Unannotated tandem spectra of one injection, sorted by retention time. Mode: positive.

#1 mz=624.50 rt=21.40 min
mass | RA
621.412 | 70
620.462 | 68
619.480 | 100
619.392 | 29
618.391 | 32
617.449 | 61
617.377 | 57
616.176 | 33
615.448 | 54
615.354 | 53
614.476 | 74
614.342 | 30
613.328 | 80
612.181 | 47
611.344 | 83
611.178 | 60
610.185 | 95
609.454 | 59
608.456 | 28
607.445 | 93
606.451 | 43
605.435 | 59
604.415 | 29
603.512 | 31
603.408 | 93
602.398 | 29
601.382 | 70
591.464 | 34
589.446 | 29
573.441 | 37
356.070 | 27
355.071 | 73
281.248 | 33
279.232 | 35
277.213 | 31
184.072 | 28

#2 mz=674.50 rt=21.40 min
mass | RA
672.428 | 22
671.427 | 37
670.440 | 31
669.404 | 24
668.466 | 13
667.448 | 29
666.433 | 23
665.423 | 89
664.427 | 62
663.440 | 83
662.409 | 33
661.527 | 19
661.400 | 69
660.418 | 22
659.505 | 18
659.408 | 67
658.505 | 55
658.396 | 13
657.417 | 66
656.404 | 14
655.412 | 49
654.447 | 20
653.431 | 57
652.460 | 46
651.456 | 100
650.448 | 64
648.363 | 23
647.357 | 40
429.092 | 24
309.278 | 21
184.073 | 54

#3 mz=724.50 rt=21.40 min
mass | RA
722.512 | 9
721.490 | 11
720.550 | 12
719.567 | 14
718.562 | 7
718.487 | 8
717.484 | 15
717.387 | 6
716.482 | 14
715.530 | 8
714.528 | 9
713.467 | 14
710.377 | 7
709.394 | 7
708.478 | 6
707.454 | 8
706.537 | 15
705.430 | 20
704.526 | 18
703.531 | 21
702.536 | 29
702.388 | 9
701.410 | 16
700.546 | 7
685.416 | 6
309.280 | 7
185.077 | 7
184.074 | 100

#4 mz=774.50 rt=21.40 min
mass | RA
772.573 | 29
771.507 | 4
770.512 | 9
769.570 | 4
768.581 | 6
767.566 | 4
766.564 | 7
762.585 | 7
761.583 | 21
760.579 | 49
759.569 | 69
758.564 | 100
757.553 | 5
756.550 | 6
755.536 | 4
739.459 | 5
738.451 | 7
737.449 | 15
721.473 | 4
185.075 | 8
184.071 | 36
162.954 | 4

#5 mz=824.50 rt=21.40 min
mass | RA
822.536 | 56
821.528 | 50
820.524 | 100
818.556 | 6
817.578 | 5
816.583 | 8
815.564 | 5
814.554 | 10
813.615 | 7
813.517 | 4
812.589 | 20
811.600 | 41
811.500 | 4
810.594 | 80
809.586 | 49
808.581 | 85
807.565 | 42
806.567 | 80
805.542 | 13
804.547 | 30
802.517 | 6
801.524 | 8
800.531 | 13
790.490 | 4
789.481 | 6
787.455 | 9
785.454 | 5
763.464 | 8
762.454 | 7
761.446 | 17
758.566 | 7
745.460 | 4
621.481 | 4
185.074 | 6
184.072 | 55
162.954 | 5

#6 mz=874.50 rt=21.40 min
mass | RA
872.554 | 100
872.478 | 22
871.556 | 56
871.476 | 35
870.520 | 98
869.579 | 44
867.533 | 46
866.540 | 31
865.520 | 31
864.537 | 41
863.518 | 43
862.658 | 35
862.550 | 45
861.666 | 21
861.516 | 39
860.518 | 24
859.609 | 55
858.574 | 51
857.533 | 48
856.549 | 81
855.520 | 85
854.576 | 27
854.495 | 63
853.541 | 34
852.524 | 65
851.568 | 49
850.568 | 72
798.538 | 22
797.532 | 41
796.521 | 82
780.557 | 30
603.536 | 50
577.527 | 27
184.076 | 24

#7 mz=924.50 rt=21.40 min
mass | RA
922.442 | 58
920.569 | 75
919.701 | 39
919.490 | 62
918.993 | 57
918.643 | 50
915.428 | 60
914.601 | 62
914.462 | 49
913.487 | 53
911.604 | 57
909.241 | 53
907.759 | 62
907.532 | 51
906.587 | 94
906.277 | 51
905.492 | 43
904.569 | 53
903.517 | 45
902.584 | 86
902.496 | 55
901.547 | 67
821.528 | 54
799.509 | 50
798.551 | 61
797.523 | 56
796.528 | 100
629.554 | 58
628.532 | 49
627.546 | 68
539.268 | 44
532.365 | 44
515.377 | 58
505.322 | 55
503.313 | 55
461.326 | 47

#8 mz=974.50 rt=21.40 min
mass | RA
971.599 | 39
969.623 | 67
964.654 | 45
962.686 | 32
962.092 | 36
960.718 | 41
957.611 | 34
956.494 | 31
955.617 | 51
954.636 | 51
796.525 | 50
567.281 | 32
559.392 | 52
547.337 | 52
535.403 | 32
533.382 | 37
531.332 | 79
529.330 | 54
529.282 | 32
527.319 | 35
525.359 | 83
513.351 | 36
510.379 | 43
509.376 | 100
508.387 | 45
507.356 | 50
505.332 | 68
503.309 | 42
501.304 | 49
491.371 | 36
491.318 | 47
490.365 | 34
489.358 | 57
487.376 | 66
481.333 | 42
479.311 | 36

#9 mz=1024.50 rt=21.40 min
mass | RA
1022.606 | 39
1019.629 | 73
1019.528 | 37
1018.672 | 61
1015.671 | 58
1012.657 | 60
1011.697 | 48
1010.766 | 40
1009.673 | 38
1009.572 | 100
1008.677 | 59
1006.561 | 53
1004.690 | 43
797.544 | 41
796.520 | 71
780.574 | 39
587.288 | 46
575.371 | 63
569.309 | 43
567.276 | 79
565.286 | 40
564.304 | 48
563.311 | 61
562.337 | 50
559.390 | 44
551.307 | 44
547.344 | 65
545.319 | 39
543.287 | 81
541.268 | 47
537.410 | 40
531.350 | 48
525.353 | 56
509.384 | 48
505.335 | 56
493.343 | 45

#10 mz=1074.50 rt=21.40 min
mass | RA
1072.793 | 41
1071.721 | 49
1070.733 | 40
1069.605 | 46
1068.781 | 60
1067.661 | 54
1067.604 | 59
1066.669 | 36
1066.603 | 34
1065.670 | 34
1065.551 | 46
1064.684 | 35
1063.719 | 51
1063.597 | 73
1061.583 | 37
1059.664 | 86
1058.676 | 44
1057.689 | 37
1055.655 | 45
1054.728 | 40
1054.598 | 46
1053.645 | 52
1052.801 | 34
1051.541 | 43
820.532 | 33
797.539 | 40
796.528 | 100
613.322 | 75
590.369 | 35
585.293 | 64
579.241 | 40
575.361 | 35
573.358 | 36
569.302 | 49
567.286 | 65
561.305 | 42

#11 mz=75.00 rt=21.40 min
mass | RA
70.065 | 6
69.045 | 6
61.032 | 9
60.082 | 4
60.048 | 6
59.050 | 100
55.055 | 4
53.040 | 8
53.003 | 14

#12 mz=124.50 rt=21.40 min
mass | RA
122.094 | 21
121.029 | 30
120.081 | 10
119.090 | 10
118.086 | 64
117.066 | 11
115.053 | 6
114.091 | 9
109.009 | 6
108.081 | 11
107.073 | 13
106.065 | 12
104.052 | 6
103.058 | 6
96.070 | 6
94.064 | 6
93.056 | 21
93.036 | 10
92.049 | 10
91.052 | 15
89.058 | 8
80.053 | 6
79.052 | 14
78.035 | 12
77.038 | 22
73.063 | 30
72.081 | 13
69.067 | 6
67.052 | 7
65.038 | 38
59.071 | 14
59.049 | 100
58.064 | 23
55.052 | 7
53.037 | 7
51.022 | 8

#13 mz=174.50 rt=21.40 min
mass | RA
172.104 | 12
171.147 | 10
170.093 | 14
163.038 | 13
162.117 | 13
161.130 | 17
160.097 | 10
159.154 | 10
159.100 | 9
158.154 | 100
158.098 | 13
157.082 | 11
156.085 | 12
151.109 | 10
149.023 | 49
135.113 | 13
135.044 | 13
133.100 | 11
129.070 | 9
128.064 | 8
123.115 | 8
121.029 | 9
117.061 | 12
109.103 | 10
107.083 | 8
105.071 | 12
102.093 | 12
93.063 | 12
91.054 | 24
81.070 | 9
79.054 | 12
73.066 | 12
65.038 | 11
59.051 | 11
57.070 | 11
55.055 | 11

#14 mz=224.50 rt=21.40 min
mass | RA
220.179 | 25
219.172 | 23
217.104 | 28
207.166 | 18
207.029 | 14
206.161 | 14
205.157 | 100
203.140 | 14
189.162 | 13
187.148 | 16
177.129 | 20
161.131 | 16
159.064 | 26
150.027 | 14
149.022 | 79
145.101 | 26
135.116 | 16
133.099 | 23
131.085 | 21
129.067 | 14
121.100 | 20
121.028 | 14
119.083 | 26
109.099 | 16
107.083 | 18
105.069 | 18
95.085 | 24
93.068 | 31
91.054 | 19
81.069 | 16
79.052 | 16
77.038 | 16
69.069 | 16
67.054 | 22
57.069 | 13
55.054 | 14

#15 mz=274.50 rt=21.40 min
mass | RA
270.278 | 4
263.236 | 6
256.264 | 14
245.227 | 4
205.084 | 5
150.025 | 9
149.022 | 100
121.101 | 3
121.028 | 4
109.101 | 3
95.084 | 5
81.069 | 6
69.069 | 3
67.053 | 4
57.069 | 5

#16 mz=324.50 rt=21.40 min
mass | RA
321.311 | 33
319.276 | 49
317.251 | 32
317.116 | 35
315.170 | 42
313.277 | 25
311.289 | 55
310.243 | 37
309.240 | 100
307.241 | 48
305.298 | 29
304.300 | 46
303.227 | 28
301.215 | 53
300.252 | 42
297.250 | 30
295.252 | 34
281.239 | 58
279.230 | 33
267.180 | 24
249.178 | 28
247.135 | 26
173.131 | 29
151.097 | 55
147.078 | 46
135.115 | 26
133.097 | 34
131.084 | 25
123.116 | 26
121.099 | 24
119.086 | 29
111.117 | 28
107.073 | 33
95.083 | 35
89.058 | 25
69.068 | 30

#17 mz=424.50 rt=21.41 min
mass | RA
422.349 | 36
421.345 | 66
420.326 | 16
419.318 | 41
418.325 | 20
417.356 | 47
417.283 | 19
416.300 | 26
415.297 | 100
414.338 | 17
413.340 | 20
411.325 | 19
409.312 | 27
407.323 | 29
405.339 | 70
405.160 | 38
404.330 | 17
403.330 | 84
401.329 | 43
391.333 | 30
389.335 | 25
387.326 | 31
385.308 | 36
377.318 | 27
375.320 | 25
361.310 | 23
359.293 | 19
279.230 | 18
249.219 | 19
239.150 | 100
225.185 | 37
207.174 | 36
189.163 | 25
161.131 | 17
133.089 | 42
89.058 | 18

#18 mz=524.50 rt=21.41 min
mass | RA
521.414 | 31
521.323 | 22
520.404 | 28
519.401 | 62
518.388 | 23
517.383 | 55
516.373 | 21
515.371 | 43
513.353 | 45
511.392 | 29
510.384 | 34
509.377 | 100
508.358 | 30
507.350 | 62
506.336 | 28
505.416 | 20
505.330 | 75
504.408 | 22
504.317 | 29
503.401 | 39
503.320 | 83
502.394 | 28
501.392 | 68
499.376 | 25
493.388 | 41
491.372 | 30
487.380 | 20
485.395 | 26
475.382 | 48
473.363 | 37
419.349 | 23
339.249 | 24
281.245 | 23
281.050 | 25
279.231 | 25

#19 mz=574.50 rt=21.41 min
mass | RA
572.356 | 16
571.443 | 12
571.335 | 30
570.449 | 15
569.435 | 12
569.310 | 23
567.287 | 27
565.431 | 12
565.362 | 16
564.428 | 12
563.422 | 29
563.324 | 16
562.407 | 13
562.347 | 12
561.409 | 38
560.390 | 46
559.390 | 100
558.375 | 31
557.372 | 74
556.352 | 16
555.351 | 32
554.390 | 16
553.383 | 36
552.387 | 33
551.372 | 63
550.633 | 22
550.363 | 15
537.412 | 23
535.400 | 19
533.394 | 15
519.407 | 33
518.386 | 14
517.391 | 28
501.395 | 16
499.376 | 12
279.233 | 16

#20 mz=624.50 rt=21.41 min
mass | RA
621.413 | 64
620.481 | 32
619.478 | 73
619.378 | 36
618.404 | 34
617.404 | 100
616.447 | 35
615.457 | 46
615.350 | 39
614.479 | 61
613.332 | 57
612.179 | 50
611.351 | 65
611.184 | 62
610.186 | 92
609.470 | 77
608.460 | 29
607.447 | 69
606.435 | 36
605.443 | 77
603.416 | 56
602.399 | 28
601.388 | 68
593.469 | 25
591.459 | 51
589.443 | 40
587.438 | 31
575.460 | 26
573.451 | 34
356.070 | 27
355.073 | 56
317.266 | 26
297.242 | 24
281.248 | 45
279.233 | 46
277.216 | 45

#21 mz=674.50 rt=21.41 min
mass | RA
672.438 | 42
671.424 | 38
670.433 | 20
669.410 | 46
667.421 | 48
666.449 | 37
665.426 | 80
664.442 | 54
663.427 | 100
662.396 | 26
661.521 | 25
661.408 | 66
660.395 | 25
659.507 | 30
659.395 | 54
658.506 | 76
657.417 | 64
655.419 | 48
654.437 | 22
653.443 | 39
653.380 | 17
652.455 | 45
651.455 | 89
651.280 | 17
650.447 | 60
647.368 | 29
309.281 | 17
184.073 | 49

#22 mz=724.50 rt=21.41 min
mass | RA
722.511 | 6
721.557 | 7
721.453 | 6
720.559 | 13
720.299 | 6
719.558 | 15
718.588 | 6
717.455 | 22
716.552 | 6
716.489 | 14
715.527 | 8
715.434 | 7
713.399 | 7
712.454 | 6
711.477 | 13
709.472 | 6
707.518 | 6
706.532 | 20
706.404 | 6
705.434 | 15
704.531 | 9
703.541 | 20
703.450 | 13
702.526 | 22
702.403 | 12
701.445 | 19
635.307 | 6
309.277 | 10
185.075 | 7
184.072 | 100

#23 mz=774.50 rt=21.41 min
mass | RA
772.576 | 26
771.507 | 5
770.519 | 8
769.573 | 5
768.586 | 5
767.561 | 4
766.569 | 6
762.581 | 5
761.584 | 17
760.578 | 42
759.568 | 66
758.564 | 100
757.556 | 5
756.552 | 6
739.459 | 6
738.452 | 7
737.452 | 13
185.074 | 8
184.071 | 32
162.953 | 3

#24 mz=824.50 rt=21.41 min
mass | RA
822.535 | 60
821.530 | 56
820.523 | 100
818.592 | 6
817.578 | 6
816.576 | 13
815.539 | 5
814.552 | 6
813.583 | 10
812.611 | 15
812.545 | 10
811.603 | 37
810.597 | 66
809.587 | 49
808.583 | 84
807.572 | 42
806.564 | 75
805.543 | 18
804.544 | 31
803.560 | 4
801.519 | 10
800.530 | 13
789.478 | 5
787.464 | 5
785.445 | 6
764.464 | 4
763.454 | 7
762.452 | 9
761.449 | 19
758.565 | 5
747.474 | 4
745.464 | 5
185.075 | 4
184.072 | 47
162.954 | 4

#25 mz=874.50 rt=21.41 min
mass | RA
872.553 | 100
872.446 | 23
871.469 | 30
870.534 | 57
870.450 | 27
869.489 | 41
868.510 | 32
866.509 | 24
865.525 | 26
863.573 | 24
861.633 | 23
861.560 | 25
860.530 | 25
859.619 | 24
858.579 | 56
857.571 | 37
857.492 | 32
856.548 | 90
855.521 | 79
854.548 | 45
854.480 | 43
853.519 | 39
852.579 | 20
852.489 | 24
851.586 | 26
851.532 | 43
850.555 | 53
820.530 | 25
813.485 | 28
797.530 | 49
796.525 | 86
781.564 | 20
780.555 | 31
604.542 | 23
603.538 | 33
184.075 | 31

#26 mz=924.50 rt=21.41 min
mass | RA
922.950 | 39
922.482 | 45
922.022 | 50
921.476 | 62
920.454 | 36
917.534 | 53
916.640 | 39
916.473 | 34
915.402 | 34
914.566 | 62
913.543 | 32
912.930 | 37
911.631 | 48
911.530 | 48
910.636 | 33
910.554 | 60
909.646 | 35
909.554 | 54
909.479 | 37
908.366 | 36
907.514 | 56
906.251 | 40
905.619 | 57
905.472 | 48
904.565 | 59
903.575 | 34
903.497 | 42
903.070 | 64
902.664 | 49
902.523 | 71
901.529 | 54
901.449 | 49
846.547 | 33
798.547 | 41
796.524 | 100
738.440 | 33

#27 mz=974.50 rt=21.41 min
mass | RA
969.584 | 46
968.611 | 55
967.666 | 50
967.569 | 65
965.669 | 59
963.658 | 72
956.489 | 53
953.613 | 46
952.622 | 55
951.519 | 57
820.525 | 61
603.272 | 52
575.351 | 50
559.404 | 56
549.342 | 49
547.339 | 52
543.279 | 54
533.367 | 55
531.350 | 100
529.326 | 71
527.317 | 85
525.356 | 57
513.350 | 67
510.379 | 52
509.370 | 60
508.400 | 62
505.324 | 67
503.316 | 52
501.290 | 42
499.289 | 50
491.315 | 54
489.356 | 47
487.396 | 42
477.297 | 43
475.341 | 41
467.366 | 49

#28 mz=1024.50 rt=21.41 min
mass | RA
1022.670 | 56
1020.618 | 46
1019.581 | 55
1016.577 | 39
1015.701 | 45
1013.589 | 42
1011.633 | 65
1010.716 | 47
1007.671 | 45
1007.604 | 41
1002.675 | 49
1002.364 | 42
797.525 | 42
796.534 | 77
590.297 | 38
585.284 | 61
579.397 | 48
575.361 | 75
573.346 | 100
567.276 | 68
563.318 | 71
562.326 | 43
559.407 | 65
557.372 | 46
553.324 | 40
551.313 | 51
547.337 | 88
541.269 | 62
531.344 | 67
529.324 | 41
527.302 | 49
525.349 | 47
521.413 | 41
509.380 | 56
491.328 | 43
489.333 | 41

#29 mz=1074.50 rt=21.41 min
mass | RA
1072.744 | 55
1072.563 | 41
1071.798 | 49
1071.665 | 59
1069.575 | 57
1067.623 | 92
1065.916 | 62
1065.448 | 53
1064.691 | 56
1064.592 | 58
1063.616 | 86
1061.752 | 51
1061.566 | 70
1061.041 | 49
1060.691 | 62
1059.713 | 76
1059.552 | 45
1058.674 | 45
1057.615 | 95
1056.350 | 54
1055.692 | 53
1054.651 | 43
1054.012 | 54
1052.578 | 54
1051.601 | 70
798.550 | 49
797.516 | 61
796.509 | 100
651.280 | 43
585.300 | 45
583.271 | 42
577.360 | 43
571.330 | 52
569.314 | 61
547.344 | 46
541.273 | 46

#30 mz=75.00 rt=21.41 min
mass | RA
70.062 | 5
69.044 | 6
65.039 | 6
61.027 | 9
60.049 | 9
59.049 | 100
55.054 | 4
53.038 | 6
53.001 | 16

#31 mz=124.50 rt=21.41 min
mass | RA
122.094 | 24
121.027 | 18
120.081 | 13
118.086 | 49
117.068 | 9
116.060 | 6
115.055 | 9
114.090 | 8
109.075 | 11
109.009 | 8
108.081 | 11
107.074 | 11
106.063 | 15
104.058 | 10
97.099 | 6
93.055 | 17
93.030 | 6
92.051 | 11
91.054 | 21
80.050 | 8
79.053 | 8
78.039 | 14
77.038 | 25
73.064 | 30
72.080 | 12
70.063 | 8
69.034 | 6
67.048 | 12
65.038 | 47
60.045 | 7
59.071 | 9
59.048 | 100
58.065 | 31
58.027 | 6
55.052 | 8
51.022 | 10

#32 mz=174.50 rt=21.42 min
mass | RA
172.095 | 9
171.149 | 10
171.097 | 9
170.096 | 10
163.043 | 10
159.158 | 10
158.154 | 100
158.100 | 15
157.087 | 16
156.085 | 15
150.027 | 12
149.126 | 10
149.023 | 47
145.073 | 8
141.080 | 11
135.109 | 26
135.043 | 23
133.100 | 11
132.080 | 8
121.094 | 9
119.085 | 9
118.080 | 9
117.057 | 8
115.055 | 13
109.101 | 9
107.083 | 15
102.091 | 16
93.073 | 9
91.053 | 16
81.071 | 13
77.038 | 9
73.064 | 10
65.039 | 10
59.051 | 10
57.071 | 9
55.054 | 13

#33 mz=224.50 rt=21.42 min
mass | RA
220.181 | 34
219.175 | 16
217.106 | 19
207.171 | 23
205.157 | 95
203.144 | 17
191.140 | 14
181.118 | 16
177.127 | 22
177.053 | 16
163.146 | 19
161.130 | 27
159.062 | 13
153.087 | 16
151.107 | 14
149.023 | 100
147.113 | 13
145.099 | 16
141.000 | 16
135.116 | 17
133.100 | 22
131.084 | 14
129.067 | 16
121.098 | 17
119.084 | 21
105.069 | 20
95.085 | 21
93.070 | 16
91.055 | 14
81.069 | 16
79.054 | 20
77.041 | 13
69.070 | 16
67.054 | 20
57.069 | 13
55.054 | 14

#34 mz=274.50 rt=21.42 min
mass | RA
270.278 | 5
263.241 | 4
256.264 | 12
251.200 | 3
245.225 | 3
205.085 | 6
150.027 | 14
149.023 | 100
133.101 | 3
121.100 | 3
121.028 | 4
109.099 | 4
95.084 | 5
81.069 | 5
69.068 | 4
67.053 | 4
57.068 | 5

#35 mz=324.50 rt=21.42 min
mass | RA
321.314 | 30
320.289 | 26
319.285 | 33
317.249 | 28
315.166 | 26
313.275 | 34
312.367 | 23
311.293 | 55
311.178 | 25
310.250 | 26
309.246 | 100
307.270 | 20
305.300 | 18
304.303 | 60
302.225 | 27
291.232 | 28
287.222 | 27
281.248 | 29
264.253 | 18
263.239 | 39
249.182 | 29
199.166 | 25
175.148 | 21
151.097 | 41
147.082 | 32
135.114 | 18
133.097 | 28
121.102 | 22
109.102 | 19
107.079 | 21
95.085 | 27
93.068 | 18
91.054 | 19
81.070 | 22
69.070 | 21
57.069 | 23

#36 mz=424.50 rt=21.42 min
mass | RA
422.345 | 29
421.343 | 86
419.323 | 56
417.333 | 73
416.290 | 24
415.293 | 100
413.338 | 32
411.320 | 22
409.312 | 22
407.324 | 28
406.340 | 15
405.333 | 60
405.157 | 38
404.322 | 26
403.328 | 86
401.340 | 21
401.303 | 20
397.323 | 16
391.330 | 21
389.340 | 21
387.323 | 40
385.307 | 51
383.292 | 15
377.302 | 26
375.316 | 27
373.303 | 20
361.307 | 22
359.297 | 21
279.223 | 19
239.148 | 97
225.186 | 31
207.172 | 33
189.162 | 32
185.081 | 15
133.087 | 44
89.058 | 15

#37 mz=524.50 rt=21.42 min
mass | RA
521.412 | 42
520.406 | 29
519.403 | 69
518.388 | 24
517.385 | 62
515.368 | 61
514.357 | 23
513.356 | 59
511.369 | 36
510.385 | 36
509.379 | 100
508.365 | 27
507.353 | 67
506.334 | 39
505.328 | 93
504.411 | 30
503.402 | 43
503.318 | 90
502.396 | 35
501.389 | 71
499.379 | 28
493.386 | 50
491.373 | 36
487.390 | 27
485.390 | 23
483.378 | 24
476.386 | 25
475.382 | 61
473.363 | 43
457.365 | 26
419.351 | 26
339.249 | 25
281.245 | 27
281.052 | 23
279.230 | 34

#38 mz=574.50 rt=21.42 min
mass | RA
572.354 | 14
571.339 | 29
570.451 | 22
569.423 | 12
569.306 | 22
567.291 | 17
565.422 | 16
565.330 | 15
564.424 | 12
564.328 | 13
563.429 | 20
563.326 | 27
562.416 | 18
561.413 | 42
560.400 | 45
559.392 | 100
558.378 | 36
557.373 | 81
556.353 | 17
555.350 | 33
554.404 | 14
553.392 | 37
552.391 | 40
551.629 | 14
551.371 | 72
550.627 | 29
538.418 | 11
537.416 | 29
535.402 | 26
521.418 | 20
520.407 | 23
519.405 | 43
518.393 | 14
517.391 | 40
501.391 | 21
279.233 | 22

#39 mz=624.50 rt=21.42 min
mass | RA
622.424 | 31
621.418 | 70
620.474 | 41
619.482 | 70
617.418 | 100
616.422 | 40
616.171 | 28
615.449 | 53
615.352 | 47
614.484 | 63
613.435 | 29
613.327 | 51
612.177 | 41
611.343 | 85
611.185 | 54
610.472 | 33
610.183 | 81
609.454 | 64
608.444 | 48
607.446 | 63
607.364 | 29
606.441 | 33
605.438 | 55
604.425 | 30
603.417 | 71
602.383 | 31
601.388 | 36
591.461 | 48
589.444 | 42
587.439 | 28
573.450 | 39
571.431 | 33
355.072 | 57
281.247 | 40
279.233 | 43
277.218 | 38

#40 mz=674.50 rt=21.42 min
mass | RA
672.440 | 27
671.419 | 44
670.429 | 20
669.413 | 33
668.416 | 20
667.419 | 63
666.435 | 27
665.430 | 82
664.444 | 56
663.429 | 92
662.530 | 13
662.419 | 35
661.527 | 24
661.400 | 77
660.399 | 31
659.498 | 30
659.399 | 59
658.511 | 63
657.429 | 59
655.408 | 56
653.438 | 47
652.454 | 39
652.298 | 16
651.457 | 100
651.260 | 24
650.448 | 67
647.354 | 24
631.481 | 14
616.176 | 13
309.279 | 20
184.073 | 54

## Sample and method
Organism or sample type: Homo sapiens
Mass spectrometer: TripleTOF 5600+
Method: SWATH positive mode
Material: serum
Clinical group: NASH without carcinoma
Study: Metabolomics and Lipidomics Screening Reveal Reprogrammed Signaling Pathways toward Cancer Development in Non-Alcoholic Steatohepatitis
